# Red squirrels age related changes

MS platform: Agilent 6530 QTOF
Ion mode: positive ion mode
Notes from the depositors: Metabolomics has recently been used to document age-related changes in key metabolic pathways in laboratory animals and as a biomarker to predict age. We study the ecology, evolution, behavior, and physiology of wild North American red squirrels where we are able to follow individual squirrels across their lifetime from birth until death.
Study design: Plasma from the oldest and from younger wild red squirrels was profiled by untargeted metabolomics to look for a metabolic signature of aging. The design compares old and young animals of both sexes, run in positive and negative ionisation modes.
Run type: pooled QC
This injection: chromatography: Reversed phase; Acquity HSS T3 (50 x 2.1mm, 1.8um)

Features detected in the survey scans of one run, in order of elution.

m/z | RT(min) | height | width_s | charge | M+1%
271.108 | 18.65 | 3.7e3 | 5 | - | -
235.167 | 18.66 | 2.3e3 | 8 | - | -
456.332 | 18.67 | 3.1e3 | 5 | 1 | 35
181.159 | 18.68 | 3.0e3 | 5 | - | -
199.169 | 18.68 | 4.6e3 | 6 | 1 | 20
239.163 | 18.68 | 4.5e3 | 6 | 1 | 18
552.257 | 18.71 | 4.7e3 | 5 | 1 | 33
343.225 | 18.73 | 3.4e3 | 6 | 1 | 25
237.150 | 18.77 | 1.4e4 | 4 | 1 | 18
477.300 | 18.77 | 7.7e3 | 5 | 1 | 24
155.143 | 18.77 | 5.1e3 | 5 | - | -
357.190 | 18.77 | 4.3e3 | 5 | 1 | 25
492.273 | 18.77 | 3.7e3 | 7 | 1 | 43
470.289 | 18.77 | 2.6e3 | 8 | 1 | 43
113.964 | 18.78 | 5.3e3 | 377 | - | -
215.165 | 18.78 | 2.9e3 | 5 | - | -
221.152 | 18.78 | 2.7e3 | 8 | - | -
469.284 | 18.78 | 2.6e3 | 9 | - | -
277.179 | 18.78 | 5.8e3 | 5 | - | -
697.304 | 18.80 | 3.2e3 | 9 | 1 | 44
291.160 | 18.82 | 4.4e3 | 4 | 1 | 23
251.165 | 18.82 | 3.8e3 | 5 | - | -
251.168 | 18.83 | 4.2e3 | 6 | - | -
296.221 | 18.83 | 2.8e3 | 5 | - | -
158.009 | 18.84 | 2.7e3 | 83 | - | -
304.300 | 18.84 | 2.3e3 | 7 | - | -
620.401 | 18.85 | 5.9e3 | 5 | 1 | 35
351.215 | 18.86 | 4.3e3 | 7 | - | -
116.986 | 18.87 | 4.5e3 | 309 | - | -
367.244 | 18.88 | 2.3e3 | 14 | - | -
357.204 | 18.88 | 4.5e3 | 7 | 1 | 29
358.295 | 18.90 | 1.3e4 | 5 | 1 | 25
184.987 | 18.91 | 9.0e3 | 420 | - | -
198.185 | 18.91 | 4.6e3 | 5 | - | -
253.180 | 18.91 | 2.7e3 | 4 | - | -
149.004 | 18.91 | 2.4e3 | 50 | - | -
220.167 | 18.91 | 2.4e3 | 5 | - | -
437.197 | 18.92 | 4.8e3 | 6 | 1 | 29
371.220 | 18.93 | 2.8e3 | 6 | - | -
355.246 | 18.97 | 4.4e3 | 5 | 1 | 26
143.961 | 18.98 | 1.0e4 | 208 | - | -
323.220 | 18.99 | 5.4e3 | 5 | 1 | 21
140.962 | 18.99 | 2.6e3 | 22 | - | -
301.233 | 19.00 | 2.6e3 | 5 | - | -
135.117 | 19.01 | 7.5e3 | 5 | 1 | 14
209.190 | 19.02 | 1.1e4 | 5 | 1 | 17
223.205 | 19.02 | 7.7e3 | 5 | 1 | 22
353.232 | 19.02 | 4.3e3 | 9 | - | -
244.228 | 19.02 | 3.7e3 | 5 | - | -
265.173 | 19.02 | 2.7e3 | 4 | - | -
331.242 | 19.02 | 2.3e3 | 4 | - | -
477.300 | 19.03 | 6.0e3 | 5 | 1 | 30
153.127 | 19.03 | 5.9e3 | 5 | 1 | 12
311.158 | 19.03 | 2.8e3 | 4 | - | -
339.215 | 19.03 | 2.5e3 | 5 | - | -
253.179 | 19.03 | 3.5e3 | 6 | - | -
99.970 | 19.07 | 3.6e3 | 353 | - | -
517.244 | 19.07 | 2.4e3 | 4 | - | -
519.330 | 19.08 | 7.0e3 | 5 | 1 | 33
479.336 | 19.08 | 5.4e3 | 4 | 1 | 33
437.217 | 19.10 | 2.8e3 | 6 | - | -
265.179 | 19.12 | 5.2e3 | 8 | 1 | 20
357.205 | 19.12 | 4.2e3 | 6 | - | -
395.206 | 19.12 | 3.2e3 | 5 | - | -
328.232 | 19.13 | 8.3e3 | 5 | 1 | 30
186.983 | 19.13 | 3.7e3 | 242 | - | -
139.969 | 19.13 | 2.3e3 | 10 | - | -
140.994 | 19.15 | 3.7e3 | 26 | - | -
343.225 | 19.15 | 2.7e3 | 7 | - | -
123.004 | 19.17 | 2.9e3 | 160 | - | -
370.295 | 19.18 | 5.8e3 | 5 | - | -
243.135 | 19.18 | 4.9e3 | 5 | - | -
365.276 | 19.20 | 3.6e3 | 5 | - | -
343.295 | 19.21 | 1.1e4 | 5 | 1 | 24
357.204 | 19.23 | 4.6e3 | 4 | - | -
413.266 | 19.24 | 2.6e3 | 5 | - | -
337.233 | 19.27 | 3.1e3 | 20 | - | -
191.179 | 19.28 | 1.4e4 | 5 | 1 | 15
353.231 | 19.28 | 6.9e3 | 6 | - | -
153.127 | 19.28 | 6.0e3 | 5 | - | -
244.227 | 19.28 | 3.9e3 | 4 | - | -
295.225 | 19.28 | 3.3e3 | 5 | - | -
311.155 | 19.28 | 2.7e3 | 4 | - | -
277.215 | 19.28 | 2.3e3 | 3 | - | -
209.190 | 19.28 | 1.0e4 | 5 | 1 | 19
223.205 | 19.28 | 8.0e3 | 5 | 1 | 17
135.117 | 19.28 | 6.9e3 | 5 | - | -
139.968 | 19.28 | 2.3e3 | 27 | - | -
395.205 | 19.29 | 5.9e3 | 5 | 1 | 24
355.218 | 19.29 | 2.8e3 | 4 | - | -
373.236 | 19.29 | 2.6e3 | 4 | - | -
777.840 | 19.33 | 3.3e3 | 10 | - | -
777.964 | 19.33 | 2.6e3 | 4 | - | -
850.558 | 19.33 | 3.2e3 | 4 | - | -
874.826 | 19.34 | 1.0e4 | 14 | - | -
233.190 | 19.34 | 4.8e3 | 5 | - | -
755.501 | 19.34 | 4.5e3 | 3 | - | -
999.236 | 19.35 | 9.9e3 | 5 | - | -
971.774 | 19.36 | 8.4e3 | 11 | - | -
281.174 | 19.36 | 4.4e3 | 5 | - | -
